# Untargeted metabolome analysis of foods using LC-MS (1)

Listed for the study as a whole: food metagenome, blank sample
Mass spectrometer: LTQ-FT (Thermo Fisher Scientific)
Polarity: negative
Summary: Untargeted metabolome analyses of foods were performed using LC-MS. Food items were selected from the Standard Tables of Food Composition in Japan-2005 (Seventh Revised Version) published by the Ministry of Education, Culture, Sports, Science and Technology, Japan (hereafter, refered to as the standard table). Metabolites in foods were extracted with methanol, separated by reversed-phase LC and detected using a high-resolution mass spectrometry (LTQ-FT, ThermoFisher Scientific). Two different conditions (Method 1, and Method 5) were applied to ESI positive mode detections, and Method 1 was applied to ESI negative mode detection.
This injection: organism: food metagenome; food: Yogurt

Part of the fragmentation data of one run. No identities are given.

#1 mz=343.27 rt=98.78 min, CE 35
145.012:4 193.041:4 268.986:5 281.200:9 311.313:6 325.222:100 326.155:5 327.326:10

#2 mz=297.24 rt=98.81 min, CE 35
170.039:5 182.982:100 184.032:15 225.163:14 226.130:5 233.171:5 279.242:43 297.244:5

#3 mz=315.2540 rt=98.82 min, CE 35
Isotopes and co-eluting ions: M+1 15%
253.241:100 255.230:5 269.008:5 271.113:6 279.197:4 297.253:87

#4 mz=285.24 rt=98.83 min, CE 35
211.102:5 223.269:7 239.280:13 241.090:12 267.079:100 268.006:16 269.120:5

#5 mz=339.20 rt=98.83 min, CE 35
169.979:4 183.027:78 184.074:6 197.976:5 263.012:5 265.251:10 275.307:5 277.295:6 295.302:8 311.121:6 321.310:100 323.324:13

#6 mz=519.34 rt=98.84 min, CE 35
265.144:15 385.341:5 463.243:11 465.242:7 473.270:5 475.450:48 476.579:9 477.485:11 482.458:5 501.483:100 502.504:51 504.578:8

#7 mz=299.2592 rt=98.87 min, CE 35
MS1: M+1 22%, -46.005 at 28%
171.133:7 184.034:8 185.045:28 213.003:5 237.282:9 253.312:100 255.200:42 261.767:4 263.262:17 269.259:4 280.701:38 283.003:9 284.096:4

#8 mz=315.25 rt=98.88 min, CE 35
253.281:100 279.176:4 297.272:83

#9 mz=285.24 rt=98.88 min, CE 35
223.038:5 225.000:4 239.268:10 241.125:13 267.065:100 268.115:19 269.276:6

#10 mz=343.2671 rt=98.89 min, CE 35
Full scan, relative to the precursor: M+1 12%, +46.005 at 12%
229.254:4 267.209:4 285.246:6 299.203:6 307.324:4 311.373:14 325.312:100 327.228:8

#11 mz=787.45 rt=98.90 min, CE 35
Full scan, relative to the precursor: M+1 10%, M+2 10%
373.241:4 455.243:34 456.325:100 457.161:27 743.462:4 748.575:11 749.782:6 750.924:17 751.780:13

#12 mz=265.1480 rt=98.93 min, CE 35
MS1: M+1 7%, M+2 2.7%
96.918:100

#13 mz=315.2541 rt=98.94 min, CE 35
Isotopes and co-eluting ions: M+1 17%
268.167:6 271.189:4 297.326:100

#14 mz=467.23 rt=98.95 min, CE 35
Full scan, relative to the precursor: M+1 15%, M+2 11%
423.302:5 449.323:100 450.294:37

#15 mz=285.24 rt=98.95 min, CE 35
223.205:6 241.096:12 267.091:100 268.009:12 269.208:5

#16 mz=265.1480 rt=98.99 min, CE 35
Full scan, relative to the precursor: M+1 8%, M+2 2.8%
96.914:100

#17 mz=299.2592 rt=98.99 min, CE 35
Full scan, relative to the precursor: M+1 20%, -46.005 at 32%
185.026:19 199.178:7 227.009:14 227.842:4 237.095:7 253.243:85 254.286:21 255.302:33 263.269:19 281.292:100 283.074:12

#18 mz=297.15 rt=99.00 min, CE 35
183.077:100 183.958:13 196.973:6 225.217:10 233.276:7 253.235:91 279.217:37

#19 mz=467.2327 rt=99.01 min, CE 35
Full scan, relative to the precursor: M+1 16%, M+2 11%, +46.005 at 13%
449.333:100 450.371:33 451.406:4

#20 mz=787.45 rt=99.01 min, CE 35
454.952:18 456.287:100 457.193:15 729.665:6 748.625:5 750.722:22 751.899:6 769.634:9

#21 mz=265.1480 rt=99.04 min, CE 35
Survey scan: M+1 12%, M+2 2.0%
79.883:51 138.157:10 163.102:22 192.976:12 196.026:5 217.065:8 219.141:11 220.267:19 221.232:42 223.218:52 226.800:6 236.895:15 247.006:100 251.115:17

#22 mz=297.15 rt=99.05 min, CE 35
182.968:100 183.962:13 197.011:4 225.088:8 226.162:5 233.277:6 253.256:83 279.201:46

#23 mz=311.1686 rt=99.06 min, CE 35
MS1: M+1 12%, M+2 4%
183.020:100 184.024:10 197.017:9 198.139:6 239.162:4 247.281:7 267.116:7 293.102:18

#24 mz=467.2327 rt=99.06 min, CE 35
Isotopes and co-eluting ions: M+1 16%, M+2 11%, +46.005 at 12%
449.320:100 450.342:26 451.291:5

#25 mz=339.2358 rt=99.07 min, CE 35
182.956:100 184.078:22 197.017:11 198.056:5 211.112:5 239.152:10 245.240:5 265.209:18 279.086:6 294.997:8 321.348:95 323.334:14

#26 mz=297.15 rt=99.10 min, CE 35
182.973:100 184.009:16 197.029:7 225.247:9 226.052:5 233.289:5 253.256:89 279.226:39

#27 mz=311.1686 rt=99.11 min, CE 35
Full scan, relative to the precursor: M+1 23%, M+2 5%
182.985:100 183.930:16 197.070:11 198.040:8 225.125:5 239.260:7 247.236:8 249.173:5 293.202:13

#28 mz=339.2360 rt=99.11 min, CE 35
183.012:100 184.085:21 197.080:17 198.116:5 239.114:6 265.255:15 271.142:5 275.314:12 295.211:12 321.270:93 323.256:14

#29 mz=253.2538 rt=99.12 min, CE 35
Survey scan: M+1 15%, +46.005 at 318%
84.878:8 167.161:4 182.789:8 191.142:9 209.075:29 225.210:93 235.208:94 237.127:100

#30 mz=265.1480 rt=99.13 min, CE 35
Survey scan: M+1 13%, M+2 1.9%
79.958:14 97.984:100 171.196:13 194.813:15 198.196:8 206.041:23 224.053:48 226.899:21 239.273:13 248.050:29 248.906:55

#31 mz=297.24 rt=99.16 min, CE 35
183.017:100 183.994:15 198.058:4 226.173:5 279.336:35

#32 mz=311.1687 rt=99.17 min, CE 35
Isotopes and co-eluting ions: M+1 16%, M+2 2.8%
169.937:5 182.964:100 184.103:20 197.016:11 198.070:4 225.072:6 239.259:4 247.275:9 267.071:6 293.308:14

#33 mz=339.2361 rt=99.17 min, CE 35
169.972:8 182.964:99 184.066:9 197.069:9 198.018:6 238.953:7 240.064:5 265.322:18 271.265:5 295.260:17 321.270:100 322.080:7 323.326:13

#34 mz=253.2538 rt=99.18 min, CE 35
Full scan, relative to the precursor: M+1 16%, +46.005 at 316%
153.084:4 169.070:8 189.008:6 193.089:5 194.180:4 195.173:6 197.250:6 235.099:52 237.272:100 249.112:5

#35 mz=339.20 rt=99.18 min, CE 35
169.976:6 182.929:80 183.980:7 197.065:9 198.012:4 239.224:9 259.244:7 265.128:17 275.320:8 279.269:6 295.212:20 297.306:4 302.054:4 321.285:100

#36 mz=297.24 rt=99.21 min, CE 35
182.938:100 183.933:11 225.232:9 253.233:82 279.219:33 297.242:9

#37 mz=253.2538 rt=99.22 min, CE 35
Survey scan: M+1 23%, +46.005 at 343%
80.875:4 84.981:5 190.819:12 195.196:9 209.152:27 210.111:6 223.227:12 235.193:62 237.205:100 237.962:9

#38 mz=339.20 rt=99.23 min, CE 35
170.077:7 182.960:87 183.993:13 197.125:8 225.036:5 225.956:6 239.018:5 265.229:21 271.273:6 275.254:4 277.094:8 285.177:5 295.174:11 321.245:100 323.339:11

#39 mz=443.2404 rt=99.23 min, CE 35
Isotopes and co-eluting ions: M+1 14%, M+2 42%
150.974:9 176.927:7 215.160:13 219.070:6 227.111:8 239.300:17 254.985:5 263.288:7 277.251:5 295.269:7 341.368:8 353.439:22 369.343:9 381.269:9 383.152:9 387.412:100 388.454:32 389.453:43 398.336:8 399.662:35 400.326:11 407.099:20 416.220:6 425.377:48 427.206:11

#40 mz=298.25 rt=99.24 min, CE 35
182.981:26 184.026:24 185.095:20 225.272:9 234.209:5 237.295:6 253.275:100 279.216:36 280.253:34 283.215:5

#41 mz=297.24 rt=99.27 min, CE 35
170.093:4 183.061:100 184.069:15 197.184:5 225.232:13 233.217:5 253.286:86 279.245:46

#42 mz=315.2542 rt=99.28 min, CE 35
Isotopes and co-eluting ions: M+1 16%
225.262:4 253.250:100 297.304:79

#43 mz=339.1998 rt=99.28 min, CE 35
170.007:15 183.066:98 184.058:10 197.091:7 198.022:9 239.133:6 253.018:7 265.159:26 275.235:8 277.182:8 279.322:9 295.162:14 311.293:7 321.282:100 323.316:13

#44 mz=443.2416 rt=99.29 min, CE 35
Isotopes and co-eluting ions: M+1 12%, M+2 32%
131.130:10 150.941:11 178.869:18 201.154:14 215.082:40 233.140:15 235.059:15 282.174:11 297.345:15 323.009:25 337.302:14 339.690:21 353.303:52 355.366:44 356.423:31 359.700:23 363.405:13 371.675:14 375.398:40 381.319:51 382.450:25 388.478:14 389.470:33 399.435:100 424.442:53 425.388:71 426.172:21 427.128:11

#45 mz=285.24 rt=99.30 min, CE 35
223.011:7 241.193:11 267.073:100 268.045:22 269.074:9

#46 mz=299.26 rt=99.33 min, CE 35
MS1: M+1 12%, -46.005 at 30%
171.072:10 183.863:5 185.015:21 186.030:11 199.121:9 225.215:28 237.120:9 253.243:100 254.242:53 255.280:28 263.240:24 279.080:5 280.266:15 283.314:5

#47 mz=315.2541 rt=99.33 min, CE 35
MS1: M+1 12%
253.299:95 297.230:100

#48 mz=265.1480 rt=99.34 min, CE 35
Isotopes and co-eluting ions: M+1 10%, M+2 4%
79.916:16 127.840:14 175.940:20 177.228:12 205.839:27 208.862:12 222.105:100 223.145:68 233.808:12 238.033:49 248.068:52 249.223:40

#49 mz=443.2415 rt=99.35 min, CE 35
219.265:11 230.046:11 255.010:9 277.268:22 293.103:14 313.349:7 337.412:18 340.972:7 353.327:19 355.223:26 363.414:10 369.450:17 378.082:7 380.281:9 381.442:26 382.344:19 383.202:29 388.438:39 389.418:100 390.338:8 397.263:8 399.363:69 400.185:9 407.312:30 412.316:9 415.341:9 424.694:27 425.305:61

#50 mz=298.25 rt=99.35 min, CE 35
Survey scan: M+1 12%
182.963:22 184.003:31 185.041:13 198.039:5 225.250:12 226.172:4 253.284:100 254.286:30 279.191:40 280.256:22 282.959:4

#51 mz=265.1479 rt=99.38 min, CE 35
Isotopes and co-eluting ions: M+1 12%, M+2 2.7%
96.893:100
